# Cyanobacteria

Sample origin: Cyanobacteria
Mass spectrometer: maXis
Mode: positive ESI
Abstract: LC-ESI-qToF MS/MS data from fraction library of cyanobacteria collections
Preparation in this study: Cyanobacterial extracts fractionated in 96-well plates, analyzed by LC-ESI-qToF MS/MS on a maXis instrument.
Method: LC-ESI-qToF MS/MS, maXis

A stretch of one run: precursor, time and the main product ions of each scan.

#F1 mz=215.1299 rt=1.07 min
m_z = [71.9637, 95.0892, 97.9930, 106.9982, 115.9796, 116.0051, 136.9560, 137.0003, 137.9999, 146.0058, 147.0043, 174.0591, 176.0085, 215.1282]
h = [9, 11, 11, 16, 9, 37, 9, 100, 21, 43, 10, 10, 46, 9]

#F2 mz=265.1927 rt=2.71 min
m_z = [145.0627, 147.0453, 167.0780, 199.0260, 201.0881, 219.0449, 221.0501, 222.9746, 226.0999, 230.9858, 234.0021, 244.8907, 246.0881, 263.0871]
h = [69, 100, 67, 68, 72, 73, 71, 65, 65, 71, 65, 78, 87, 83]

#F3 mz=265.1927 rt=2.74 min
m_z = [133.0715, 140.9723, 143.0641, 157.0489, 159.0505, 181.0892, 182.0223, 185.1103, 193.0840, 204.0708, 208.7657, 223.0251, 249.1415, 263.1236]
h = [40, 35, 60, 43, 35, 36, 36, 82, 38, 36, 37, 38, 38, 100]

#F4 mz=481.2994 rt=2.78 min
m_z = [239.0856, 255.1213, 265.1097, 265.1403, 283.1164, 295.1175, 333.1270, 335.1376, 349.1107, 435.1782, 461.1786, 465.2099, 479.0970, 479.1905]
h = [67, 58, 39, 46, 48, 63, 37, 41, 39, 47, 47, 57, 36, 100]

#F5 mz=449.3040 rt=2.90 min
m_z = [167.0672, 223.0904, 265.0995, 291.1152, 292.1252, 309.1407, 317.1332, 349.1560, 373.1579, 403.1719, 405.1894, 431.2088, 446.2015, 447.1975]
h = [7, 9, 7, 10, 9, 8, 11, 9, 7, 11, 11, 10, 9, 100]

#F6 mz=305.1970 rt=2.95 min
m_z = [136.9926, 143.0834, 177.1073, 179.1039, 193.1162, 204.0692, 207.1299, 229.1162, 250.0710, 261.1848, 288.8395, 294.0684, 303.1205, 303.1570]
h = [76, 66, 61, 62, 76, 67, 61, 100, 62, 62, 62, 63, 69, 80]

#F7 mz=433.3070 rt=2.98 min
m_z = [185.1370, 191.0502, 204.0726, 242.0914, 301.1430, 353.1308, 355.0872, 359.1764, 387.1777, 412.2978, 413.2961, 417.2166, 431.1526, 431.2025]
h = [16, 16, 25, 16, 18, 19, 17, 17, 29, 16, 19, 17, 24, 100]

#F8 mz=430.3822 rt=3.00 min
m_z = [151.0046, 167.0677, 169.0593, 173.0593, 187.1407, 233.1130, 261.1462, 301.1341, 327.1495, 375.2086, 385.1656, 387.1721, 412.2822, 415.2038]
h = [62, 62, 57, 63, 64, 74, 65, 67, 68, 67, 54, 100, 71, 93]

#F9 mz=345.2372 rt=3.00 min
m_z = [105.0336, 113.0604, 120.0904, 150.0426, 189.0904, 202.0960, 209.1158, 211.1120, 214.0572, 215.1096, 238.0952, 308.9370, 343.0795, 343.1489]
h = [65, 64, 73, 68, 73, 94, 71, 70, 68, 68, 68, 64, 100, 69]

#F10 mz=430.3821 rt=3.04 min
m_z = [125.8320, 165.0646, 171.1193, 172.0813, 227.0602, 245.0513, 299.1220, 301.1367, 319.1605, 351.1194, 357.1666, 374.8426, 387.1821, 414.1913]
h = [64, 60, 82, 56, 55, 69, 100, 60, 65, 71, 70, 59, 95, 55]

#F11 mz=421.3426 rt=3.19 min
m_z = [163.0725, 183.0872, 195.1013, 196.1029, 207.1005, 239.0688, 249.1467, 250.1424, 251.1613, 265.0984, 313.1245, 345.1721, 359.2123, 419.2385]
h = [14, 15, 16, 12, 12, 17, 37, 14, 15, 13, 15, 22, 17, 100]

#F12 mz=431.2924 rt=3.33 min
m_z = [177.0862, 218.1199, 273.1394, 301.1392, 331.1406, 347.1462, 370.2054, 385.1617, 387.1810, 389.1853, 413.1900, 415.2039, 417.2238, 429.1880]
h = [31, 26, 27, 30, 27, 29, 26, 100, 67, 34, 36, 32, 24, 46]

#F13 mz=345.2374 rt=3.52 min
m_z = [119.0909, 126.0661, 129.0691, 153.1267, 163.1613, 169.0993, 183.1151, 184.0697, 207.0946, 213.0854, 219.0958, 285.1432, 343.1489, 343.2225]
h = [50, 53, 57, 49, 43, 62, 43, 44, 45, 100, 59, 49, 62, 47]

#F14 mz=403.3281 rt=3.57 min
m_z = [109.0628, 138.1009, 201.1107, 246.1614, 247.1397, 273.0753, 281.0987, 286.2000, 299.8946, 322.1393, 359.1793, 385.2318, 400.2226, 401.2280]
h = [16, 11, 12, 12, 12, 12, 12, 17, 13, 11, 11, 12, 19, 100]

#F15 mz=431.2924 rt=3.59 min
m_z = [233.1163, 245.1149, 299.1236, 300.1278, 303.1595, 331.1493, 335.1451, 355.0744, 373.1910, 385.1615, 386.1649, 389.1904, 413.1912, 429.1818]
h = [18, 12, 54, 16, 15, 28, 14, 12, 16, 100, 33, 19, 19, 14]

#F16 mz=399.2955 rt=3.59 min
m_z = [119.0844, 145.1005, 153.0480, 166.0568, 171.0928, 231.0957, 235.1675, 247.1298, 249.1613, 315.1863, 316.1906, 343.1559, 345.2516, 364.2469]
h = [74, 70, 70, 74, 72, 72, 86, 82, 70, 70, 76, 100, 85, 70]

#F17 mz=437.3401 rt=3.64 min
m_z = [148.0495, 209.0110, 275.1284, 291.1532, 304.1508, 331.1539, 332.1528, 335.1433, 349.1620, 350.1645, 419.2362, 420.2454, 422.2337, 435.2339]
h = [19, 27, 20, 20, 23, 21, 23, 25, 63, 29, 40, 42, 19, 100]

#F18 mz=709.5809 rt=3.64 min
m_z = [143.0865, 233.0753, 286.1420, 293.0712, 302.9135, 313.1648, 345.1640, 385.1603, 399.2419, 401.2264, 417.2210, 489.1552, 599.2578, 652.1588]
h = [58, 59, 77, 69, 58, 60, 56, 63, 64, 72, 100, 56, 58, 59]

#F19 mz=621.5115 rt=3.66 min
m_z = [120.0899, 157.0176, 185.0513, 241.1194, 247.0173, 302.1005, 302.1420, 316.1164, 335.0533, 385.1960, 422.2098, 496.5962, 515.3613, 563.8345]
h = [83, 81, 84, 81, 100, 75, 87, 76, 75, 81, 79, 79, 89, 76]

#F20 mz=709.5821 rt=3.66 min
m_z = [295.1707, 325.1427, 326.1159, 331.1813, 349.1506, 353.1671, 373.1443, 382.9534, 383.1871, 401.2242, 416.2078, 482.6852, 525.1936, 557.8583]
h = [69, 68, 61, 100, 64, 65, 69, 61, 86, 74, 87, 65, 60, 60]

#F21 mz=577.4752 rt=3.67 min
m_z = [124.9914, 133.1090, 135.0100, 211.0909, 261.1471, 287.1195, 332.0692, 343.1081, 374.8147, 409.6645, 438.1295, 451.2143, 528.5054, 575.3205]
h = [82, 95, 73, 79, 90, 89, 79, 79, 74, 74, 100, 92, 98, 74]

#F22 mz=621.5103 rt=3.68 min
m_z = [245.0508, 259.1670, 344.1597, 374.0023, 401.2414, 406.2399, 415.0882, 423.0569, 487.1862, 496.8492, 546.9974, 562.9561, 573.3399, 587.3052]
h = [45, 100, 37, 44, 38, 39, 38, 42, 39, 38, 41, 41, 39, 41]

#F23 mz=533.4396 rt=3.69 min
m_z = [127.0401, 137.0597, 171.0695, 175.1068, 217.0103, 217.0807, 226.0592, 330.9751, 338.1644, 375.1909, 410.1119, 441.1132, 455.8682, 531.3618]
h = [79, 82, 76, 72, 72, 81, 76, 75, 78, 100, 73, 75, 97, 91]

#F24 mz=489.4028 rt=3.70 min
m_z = [73.9348, 191.0827, 205.0529, 253.0309, 263.1605, 277.1815, 305.1557, 331.1729, 350.1444, 388.0057, 405.2257, 411.1685, 449.1834, 474.1796]
h = [60, 54, 65, 71, 73, 57, 72, 100, 55, 55, 55, 55, 63, 60]

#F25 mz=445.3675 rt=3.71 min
m_z = [183.1313, 207.0793, 210.0713, 219.0897, 275.1307, 317.1373, 331.1498, 334.1382, 337.1473, 355.1519, 356.1502, 382.2057, 399.7195, 408.2073]
h = [32, 31, 33, 45, 32, 45, 100, 33, 34, 32, 35, 33, 36, 32]

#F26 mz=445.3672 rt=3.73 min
m_z = [109.1022, 117.0712, 137.0971, 161.0560, 193.0804, 220.0643, 249.1083, 257.1107, 279.1501, 287.0356, 323.1473, 331.1513, 343.1512, 351.0204]
h = [25, 33, 25, 39, 35, 27, 41, 39, 26, 29, 27, 100, 35, 35]

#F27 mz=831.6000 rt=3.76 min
m_z = [169.9679, 413.1905, 417.2213, 418.2244, 419.2318, 421.2578, 433.2129, 434.2401, 435.2323, 437.1921, 438.1970, 453.1618, 587.0555, 627.2563]
h = [8, 12, 22, 9, 15, 10, 16, 9, 9, 100, 28, 12, 8, 9]

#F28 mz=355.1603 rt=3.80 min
m_z = [204.9672, 243.1337, 244.1364, 257.1512, 259.1668, 261.1357, 275.1568, 289.1812, 323.0601, 324.0655, 325.0602, 326.0560, 335.2327, 353.2021]
h = [14, 64, 17, 19, 35, 15, 42, 34, 100, 16, 62, 14, 17, 18]

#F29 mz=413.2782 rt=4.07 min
m_z = [60.0383, 109.1000, 157.0601, 159.0818, 171.1215, 179.0953, 219.0997, 249.1363, 268.7903, 287.1052, 337.4144, 338.0764, 357.2405, 365.0579]
h = [66, 65, 65, 65, 75, 77, 100, 70, 88, 66, 69, 63, 78, 63]

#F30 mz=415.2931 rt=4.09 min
m_z = [95.0477, 161.0659, 181.0842, 263.1245, 264.1287, 283.1331, 285.1411, 291.1197, 331.1507, 337.0725, 355.2297, 371.1798, 413.1893, 413.2715]
h = [31, 35, 39, 43, 37, 32, 60, 33, 74, 37, 54, 68, 100, 44]

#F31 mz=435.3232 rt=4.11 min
m_z = [167.0651, 197.0754, 247.1286, 259.1331, 289.1420, 301.1554, 355.0798, 387.1726, 390.2047, 397.6622, 415.2071, 417.2245, 419.2403, 433.2143]
h = [40, 53, 41, 40, 36, 51, 31, 34, 30, 30, 30, 41, 33, 100]

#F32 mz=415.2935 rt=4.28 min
m_z = [217.1071, 234.0873, 263.1349, 291.1224, 295.1606, 331.1514, 339.0937, 340.0910, 341.0881, 369.1669, 371.1819, 372.1916, 400.2150, 413.1907]
h = [46, 34, 33, 49, 34, 49, 100, 35, 39, 50, 37, 41, 37, 85]

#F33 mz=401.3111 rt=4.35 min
m_z = [115.0579, 121.0996, 153.1244, 161.0937, 175.1305, 217.0878, 219.0964, 221.1092, 232.1317, 277.9208, 320.1275, 340.7346, 375.7130, 399.2134]
h = [8, 9, 8, 8, 10, 12, 12, 12, 9, 8, 9, 9, 8, 100]

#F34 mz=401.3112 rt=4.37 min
m_z = [155.0811, 164.9203, 196.0723, 201.0922, 220.1498, 241.1288, 263.9767, 287.1905, 311.1015, 313.1778, 331.1526, 386.2125, 398.1882, 399.2137]
h = [13, 10, 10, 13, 10, 10, 11, 13, 10, 15, 11, 12, 14, 100]

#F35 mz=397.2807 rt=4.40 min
m_z = [116.0549, 125.0917, 155.0761, 164.1162, 211.0564, 212.1043, 235.1830, 245.1349, 257.1886, 344.9466, 354.0618, 354.1629, 355.2248, 361.2352]
h = [82, 84, 86, 88, 84, 100, 98, 84, 86, 88, 89, 95, 89, 88]

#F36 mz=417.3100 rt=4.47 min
m_z = [147.0387, 193.0825, 219.1012, 263.1252, 313.1752, 315.1547, 316.1560, 341.1717, 342.1700, 357.2350, 359.1899, 371.1841, 399.2113, 415.2077]
h = [48, 20, 28, 17, 30, 100, 40, 37, 21, 16, 17, 22, 25, 66]

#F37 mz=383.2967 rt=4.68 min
m_z = [109.1002, 123.1186, 153.1222, 162.1363, 177.0322, 177.1275, 192.0995, 193.0606, 251.9592, 287.1031, 295.1404, 302.1806, 309.9516, 363.2519]
h = [71, 77, 76, 73, 86, 76, 100, 76, 77, 70, 73, 70, 71, 99]

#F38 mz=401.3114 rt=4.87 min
m_z = [179.0724, 187.1467, 219.0947, 229.1213, 268.8786, 274.1559, 275.1564, 295.0991, 344.0745, 355.1871, 359.2447, 371.0562, 383.2189, 399.2127]
h = [25, 27, 42, 36, 24, 35, 25, 24, 43, 93, 24, 26, 28, 100]

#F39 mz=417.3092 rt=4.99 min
m_z = [167.0658, 179.0703, 190.1239, 245.1107, 273.1429, 285.1405, 291.1173, 315.1472, 371.1763, 371.2119, 399.2100, 400.2217, 402.2251, 415.2115]
h = [100, 37, 39, 35, 40, 48, 64, 30, 46, 30, 40, 45, 30, 35]

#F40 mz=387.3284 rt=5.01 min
m_z = [173.0560, 188.1559, 206.0898, 239.0872, 250.2117, 266.0013, 268.9893, 273.2295, 283.2177, 289.1125, 300.1182, 314.1027, 318.1046, 385.2341]
h = [26, 33, 29, 33, 29, 33, 34, 35, 29, 33, 27, 32, 27, 100]

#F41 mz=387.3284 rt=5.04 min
m_z = [151.0749, 162.9759, 173.0586, 178.1351, 197.0934, 201.1034, 233.0877, 255.0291, 256.1363, 260.1395, 297.9123, 327.9297, 371.2054, 385.2336]
h = [32, 28, 27, 29, 29, 27, 27, 26, 30, 29, 34, 31, 28, 100]

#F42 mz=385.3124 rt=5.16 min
m_z = [119.0847, 133.0657, 178.9732, 197.0827, 216.0999, 243.2880, 247.1305, 264.9481, 305.1633, 309.0729, 320.6732, 322.1825, 376.8604, 383.2188]
h = [23, 18, 19, 20, 21, 20, 19, 21, 20, 22, 23, 23, 21, 100]

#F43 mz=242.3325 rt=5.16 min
m_z = [116.9637, 127.0045, 151.0557, 158.0647, 162.9721, 177.9921, 180.9863, 181.0854, 185.0409, 201.0841, 209.1010, 209.1241, 210.1178, 234.1255]
h = [20, 20, 25, 20, 100, 23, 20, 20, 27, 20, 21, 31, 26, 23]

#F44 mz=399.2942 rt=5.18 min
m_z = [167.0669, 179.0662, 216.1061, 219.0957, 235.1196, 267.1347, 269.1516, 275.1205, 315.1598, 325.1704, 353.1725, 355.1871, 381.1982, 382.1985]
h = [35, 22, 22, 31, 18, 100, 24, 32, 47, 27, 18, 19, 20, 18]

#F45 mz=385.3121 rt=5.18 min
m_z = [121.0650, 141.8733, 167.9066, 173.0619, 188.9655, 241.9740, 248.9048, 302.1777, 303.0640, 336.0899, 360.8847, 366.1399, 370.2642, 383.2191]
h = [11, 11, 12, 12, 11, 11, 14, 17, 15, 16, 16, 13, 11, 100]

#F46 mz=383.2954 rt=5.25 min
m_z = [123.0749, 177.1253, 200.1799, 203.1473, 212.1053, 218.9389, 253.1019, 280.1630, 299.0865, 301.2656, 305.2198, 305.2755, 311.7492, 381.2028]
h = [37, 38, 36, 45, 42, 38, 38, 49, 54, 38, 46, 40, 40, 100]

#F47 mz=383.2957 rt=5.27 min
m_z = [129.9779, 130.0754, 215.1037, 233.1554, 258.1125, 274.0897, 289.2184, 291.9256, 301.1752, 306.9113, 316.1918, 319.1394, 323.0688, 381.2017]
h = [73, 60, 72, 60, 60, 69, 71, 60, 63, 61, 96, 69, 64, 100]

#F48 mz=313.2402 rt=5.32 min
m_z = [124.0060, 147.8518, 150.1352, 170.0668, 177.0623, 226.1737, 233.1142, 235.1264, 239.9721, 245.8061, 248.1048, 279.1574, 283.1351, 298.2949]
h = [79, 84, 86, 76, 76, 78, 87, 81, 76, 81, 76, 78, 95, 100]

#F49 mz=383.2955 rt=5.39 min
m_z = [153.0555, 163.9556, 171.1164, 192.0690, 207.0166, 219.1382, 227.1647, 261.0425, 267.1272, 271.1153, 301.1709, 313.1763, 326.2132, 381.2057]
h = [17, 16, 15, 17, 16, 15, 18, 15, 17, 17, 31, 39, 23, 100]

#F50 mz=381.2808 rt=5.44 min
m_z = [105.0641, 153.1252, 163.1188, 194.0466, 194.1492, 217.0990, 229.1313, 290.1907, 342.8256, 344.9661, 348.2600, 351.2897, 362.2394, 379.2437]
h = [71, 69, 92, 100, 79, 72, 90, 85, 75, 86, 69, 82, 74, 89]

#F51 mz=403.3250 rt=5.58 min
m_z = [217.1168, 219.0965, 235.1299, 249.1091, 250.1107, 259.1294, 315.1548, 316.1604, 325.1729, 329.1684, 369.2072, 385.2291, 387.2461, 401.2282]
h = [12, 46, 13, 100, 13, 16, 40, 16, 16, 54, 14, 17, 14, 72]

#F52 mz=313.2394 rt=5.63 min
m_z = [108.0386, 123.1209, 135.1167, 153.0927, 158.9616, 163.1186, 186.8999, 186.9543, 239.0631, 250.9305, 260.9432, 263.9480, 273.8951, 295.0653]
h = [76, 83, 75, 100, 83, 67, 65, 76, 73, 68, 89, 70, 79, 65]

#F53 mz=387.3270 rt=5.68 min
m_z = [165.1278, 191.8598, 242.1720, 265.2010, 273.1472, 289.2116, 303.0673, 318.7306, 325.2873, 329.2440, 337.1231, 361.0244, 369.2515, 385.2315]
h = [8, 8, 7, 9, 7, 10, 9, 8, 8, 10, 9, 8, 8, 100]

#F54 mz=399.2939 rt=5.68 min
m_z = [156.0645, 212.9404, 217.1223, 219.0937, 258.1578, 264.8511, 283.2579, 315.1486, 325.1689, 329.1681, 353.1658, 385.2363, 397.0861, 397.1956]
h = [47, 56, 54, 56, 76, 49, 66, 56, 48, 60, 100, 57, 71, 48]

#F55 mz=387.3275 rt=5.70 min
m_z = [166.0678, 185.0845, 207.0631, 209.0956, 218.0384, 309.1189, 317.2049, 325.0364, 337.0941, 343.1833, 349.3157, 360.8810, 385.2341, 385.7290]
h = [11, 10, 11, 15, 11, 18, 16, 11, 11, 11, 12, 11, 100, 12]

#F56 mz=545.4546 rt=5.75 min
m_z = [189.1325, 261.1441, 275.1618, 313.1756, 319.9614, 325.2158, 327.2251, 345.2092, 413.2675, 469.2279, 495.3120, 507.4919, 511.3386, 527.3172]
h = [69, 72, 60, 79, 59, 71, 59, 55, 62, 100, 86, 55, 59, 69]

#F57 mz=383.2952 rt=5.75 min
m_z = [84.8668, 107.0862, 126.0913, 127.1146, 148.0406, 159.1176, 160.9781, 173.1353, 233.1191, 294.8882, 321.0655, 334.9636, 381.0826, 381.2183]
h = [44, 35, 43, 50, 40, 46, 42, 36, 37, 38, 61, 37, 100, 42]

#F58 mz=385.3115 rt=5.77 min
m_z = [123.1189, 137.0555, 182.9329, 200.1120, 219.1035, 241.7760, 278.1392, 307.1800, 308.6782, 309.9348, 314.1428, 317.2037, 347.8851, 383.2147]
h = [23, 21, 22, 24, 25, 29, 21, 22, 25, 23, 25, 27, 26, 100]

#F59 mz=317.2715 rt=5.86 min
m_z = [93.0720, 133.0251, 162.9772, 174.1272, 183.1086, 189.0511, 196.9916, 214.9179, 219.9625, 228.9967, 231.1400, 265.9547, 294.1447, 315.2208]
h = [42, 44, 100, 43, 38, 40, 43, 48, 56, 45, 44, 46, 45, 44]

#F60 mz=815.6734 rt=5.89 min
m_z = [243.1374, 347.2374, 359.2286, 373.1975, 375.1069, 419.2393, 421.1386, 495.8867, 505.5994, 508.0412, 532.3371, 662.6513, 691.8969, 781.9192]
h = [58, 57, 57, 64, 73, 100, 56, 55, 87, 70, 53, 66, 53, 53]

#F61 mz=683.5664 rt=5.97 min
m_z = [244.1195, 287.1596, 309.1652, 321.0751, 337.0561, 356.0603, 371.1634, 384.0681, 384.7120, 393.2371, 401.0551, 403.0585, 417.2278, 680.4813]
h = [32, 33, 40, 37, 34, 32, 32, 35, 47, 38, 100, 46, 33, 44]

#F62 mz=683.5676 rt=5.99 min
m_z = [266.8523, 303.1322, 321.1290, 355.0755, 386.1620, 387.2450, 433.8793, 460.0470, 494.1304, 510.9583, 518.8566, 572.8889, 594.8161, 597.3163]
h = [54, 55, 82, 56, 53, 56, 54, 56, 61, 64, 56, 53, 56, 100]

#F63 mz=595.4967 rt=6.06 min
m_z = [158.9607, 205.0565, 216.1196, 257.7600, 301.1471, 315.2009, 317.2039, 331.1926, 406.9951, 419.1821, 473.2712, 509.2726, 509.3178, 564.2668]
h = [63, 94, 74, 94, 71, 100, 77, 63, 71, 79, 74, 66, 86, 68]

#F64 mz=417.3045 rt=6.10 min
m_z = [167.0668, 168.0694, 207.0977, 221.1109, 233.1171, 235.0930, 239.0903, 247.1288, 275.1201, 287.1584, 331.1503, 357.2014, 359.2152, 385.2306]
h = [100, 32, 21, 20, 22, 29, 27, 26, 27, 25, 28, 54, 22, 25]

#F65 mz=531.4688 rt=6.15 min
m_z = [273.0686, 287.1569, 288.0580, 312.9615, 324.1607, 347.2126, 423.2832, 442.2916, 450.0710, 467.3135, 468.3173, 499.3476, 511.3368, 529.3524]
h = [22, 22, 24, 23, 26, 31, 22, 27, 26, 100, 31, 48, 24, 79]

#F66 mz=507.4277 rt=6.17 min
m_z = [131.0817, 137.0915, 156.0811, 170.0526, 197.1125, 223.9601, 259.1197, 301.9761, 357.2222, 421.2155, 422.2206, 453.1198, 471.3377, 491.3026]
h = [40, 43, 41, 43, 38, 45, 41, 43, 52, 65, 100, 42, 39, 43]

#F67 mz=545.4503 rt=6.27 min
m_z = [181.0839, 193.0786, 259.1305, 273.1974, 311.2079, 322.6635, 345.1971, 359.2170, 371.2242, 381.2299, 403.2246, 413.2726, 511.3471, 543.3266]
h = [36, 56, 34, 39, 40, 39, 41, 48, 38, 45, 40, 70, 40, 100]

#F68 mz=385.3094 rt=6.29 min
m_z = [129.0704, 141.1686, 145.0933, 181.1161, 217.1178, 217.2175, 277.1476, 292.7202, 303.1939, 308.8792, 331.8947, 359.9875, 368.2242, 383.2169]
h = [7, 6, 7, 8, 7, 6, 7, 10, 7, 6, 8, 7, 7, 100]

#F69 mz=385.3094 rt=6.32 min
m_z = [173.1493, 229.1568, 258.1134, 273.1598, 274.1484, 287.1628, 293.1119, 316.1690, 323.2681, 350.1737, 363.1095, 382.3381, 383.1791, 383.2175]
h = [8, 8, 10, 8, 8, 9, 9, 8, 8, 9, 10, 9, 8, 100]

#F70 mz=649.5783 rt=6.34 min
m_z = [226.9498, 272.1280, 286.1855, 289.1458, 317.2067, 329.1270, 343.1837, 350.8891, 433.0084, 448.7617, 560.8102, 573.0737, 578.8672, 589.3333]
h = [100, 58, 88, 66, 63, 59, 95, 59, 59, 59, 62, 62, 71, 60]

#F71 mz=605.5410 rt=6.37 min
m_z = [221.0475, 224.9526, 227.0888, 248.1095, 275.1172, 288.9192, 357.1777, 359.8858, 385.2359, 403.2449, 426.8600, 519.2275, 527.8932, 552.4948]
h = [75, 78, 75, 75, 82, 76, 100, 82, 78, 78, 85, 91, 84, 84]

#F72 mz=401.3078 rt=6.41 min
m_z = [101.9445, 180.0701, 189.0839, 199.0724, 247.0892, 248.0982, 258.1707, 285.0314, 311.9573, 315.1476, 383.6889, 385.2303, 399.2138, 399.3086]
h = [28, 27, 38, 27, 59, 76, 27, 37, 27, 100, 30, 37, 57, 34]

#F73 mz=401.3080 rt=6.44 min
m_z = [110.0302, 155.0454, 199.1094, 200.0794, 208.8092, 246.1167, 247.0921, 248.1377, 271.1342, 273.1314, 315.1568, 328.2034, 384.2201, 399.2159]
h = [44, 42, 43, 41, 47, 41, 96, 44, 42, 44, 100, 45, 47, 82]

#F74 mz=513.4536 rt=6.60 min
m_z = [154.9860, 259.1290, 268.0986, 333.2015, 341.2024, 345.2273, 419.3362, 453.2632, 454.2934, 481.3315, 482.3368, 497.3617, 498.3690, 511.3397]
h = [17, 28, 19, 17, 26, 22, 19, 17, 21, 100, 21, 33, 23, 87]

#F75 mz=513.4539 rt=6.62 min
m_z = [278.1660, 330.2149, 345.2411, 346.2376, 361.2299, 411.2477, 415.2784, 421.2049, 446.3034, 481.3269, 482.3289, 483.3328, 498.3675, 511.3380]
h = [23, 19, 31, 22, 24, 20, 36, 18, 18, 47, 54, 27, 19, 100]

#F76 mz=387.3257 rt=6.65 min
m_z = [115.9317, 129.8359, 145.0997, 145.9207, 217.1239, 302.2697, 344.1853, 349.8687, 350.8856, 359.7462, 361.8481, 385.1786, 385.2310, 385.2891]
h = [15, 16, 16, 16, 15, 22, 19, 17, 15, 19, 19, 30, 78, 100]

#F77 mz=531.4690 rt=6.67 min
m_z = [203.1020, 207.1310, 285.1853, 329.2450, 343.2364, 345.2017, 397.2741, 399.2867, 413.2662, 431.2689, 497.3371, 499.3351, 513.3582, 529.3470]
h = [18, 18, 17, 18, 18, 24, 23, 72, 22, 24, 18, 30, 34, 100]

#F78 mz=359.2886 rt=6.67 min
m_z = [121.0219, 187.1026, 217.1163, 220.9348, 231.1338, 236.1320, 258.1620, 271.1583, 301.1807, 313.1748, 314.1779, 317.2242, 341.2081, 342.2119]
h = [12, 10, 11, 13, 10, 9, 10, 13, 10, 100, 32, 10, 11, 15]

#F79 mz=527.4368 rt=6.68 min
m_z = [225.1095, 392.2229, 399.2856, 413.2625, 415.2684, 431.2808, 447.2804, 466.9912, 481.3408, 495.3065, 497.3255, 497.3682, 513.3370, 525.2941]
h = [29, 32, 100, 32, 36, 41, 25, 29, 38, 32, 39, 31, 32, 30]

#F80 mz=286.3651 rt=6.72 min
m_z = [105.0667, 172.0745, 177.0784, 201.1616, 211.1188, 220.9337, 239.1539, 243.1778, 247.1508, 247.9274, 248.0872, 250.1289, 256.1616, 277.1109]
h = [56, 50, 48, 48, 54, 73, 48, 46, 100, 52, 44, 47, 50, 47]

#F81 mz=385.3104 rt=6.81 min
m_z = [149.1065, 175.1086, 205.1958, 212.0890, 219.0986, 220.0999, 235.0693, 307.1994, 309.2041, 325.2103, 329.1308, 359.0881, 374.4218, 383.2218]
h = [18, 18, 18, 20, 98, 57, 18, 27, 26, 28, 20, 19, 20, 100]

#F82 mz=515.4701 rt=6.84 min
m_z = [277.1823, 343.2072, 345.2407, 360.2672, 396.1111, 415.2771, 416.2824, 438.3380, 444.2113, 445.3334, 481.3335, 483.3522, 495.3460, 513.3540]
h = [11, 11, 12, 11, 11, 30, 19, 11, 11, 15, 22, 12, 17, 100]

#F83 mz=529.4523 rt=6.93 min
m_z = [344.2368, 359.2211, 360.2143, 373.1865, 397.2602, 413.2611, 427.2749, 431.2729, 497.3226, 498.3249, 499.3027, 499.3384, 513.3550, 527.3322]
h = [45, 40, 38, 40, 39, 33, 33, 55, 34, 34, 40, 40, 69, 100]

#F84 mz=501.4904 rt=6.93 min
m_z = [194.0810, 226.9488, 261.1800, 273.1467, 293.1870, 343.8566, 362.9238, 363.9672, 371.3127, 404.7890, 414.6502, 474.2231, 498.3431, 499.3655]
h = [71, 81, 85, 78, 68, 71, 71, 68, 90, 85, 100, 68, 78, 92]

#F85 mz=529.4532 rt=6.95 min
m_z = [231.1307, 244.1442, 261.1800, 289.1709, 345.2335, 359.2182, 363.2171, 413.2638, 413.3023, 425.2993, 427.2742, 493.3307, 497.3246, 527.3294]
h = [29, 35, 31, 32, 29, 33, 31, 44, 30, 33, 27, 32, 67, 100]

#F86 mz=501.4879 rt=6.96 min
m_z = [137.1285, 188.9393, 226.9491, 248.9597, 289.9213, 300.8491, 318.8582, 350.2334, 359.2216, 374.0943, 396.1864, 417.7969, 467.2884, 485.3300]
h = [78, 84, 100, 73, 86, 73, 87, 81, 77, 75, 77, 70, 77, 80]

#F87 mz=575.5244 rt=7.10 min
m_z = [135.0829, 143.0380, 158.9727, 195.0942, 226.9463, 248.0998, 288.9256, 305.1583, 357.6801, 369.2391, 488.8522, 527.0471, 527.3030, 546.0389]
h = [51, 44, 62, 44, 55, 45, 47, 49, 60, 100, 45, 53, 49, 56]

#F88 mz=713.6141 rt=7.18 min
m_z = [182.1595, 259.1223, 288.1516, 314.9351, 339.2017, 367.2218, 369.2386, 370.2407, 371.2462, 385.2317, 523.2893, 576.4084, 617.7867, 711.4249]
h = [4, 3, 3, 3, 4, 17, 100, 22, 4, 9, 4, 3, 3, 4]

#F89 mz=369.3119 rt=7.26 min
m_z = [201.1024, 223.0966, 227.1726, 259.1093, 272.1508, 311.1603, 315.1787, 317.6781, 323.8371, 329.1448, 353.2115, 364.2099, 367.2214, 367.2814]
h = [11, 10, 11, 11, 10, 11, 11, 11, 12, 10, 10, 11, 100, 10]

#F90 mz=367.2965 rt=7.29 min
m_z = [135.1152, 180.0061, 207.2588, 216.2124, 268.2577, 279.1487, 318.1818, 321.6810, 324.1020, 328.3579, 329.1714, 346.0517, 356.2061, 365.2739]
h = [93, 75, 87, 74, 74, 100, 78, 74, 76, 76, 90, 74, 87, 75]

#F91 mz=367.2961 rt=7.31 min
m_z = [121.1007, 132.1636, 135.1269, 158.9301, 198.1331, 210.0907, 239.1017, 241.0721, 265.9843, 272.9590, 288.0367, 288.1617, 299.7350, 356.7211]
h = [83, 67, 68, 68, 68, 71, 100, 68, 70, 78, 74, 71, 83, 68]
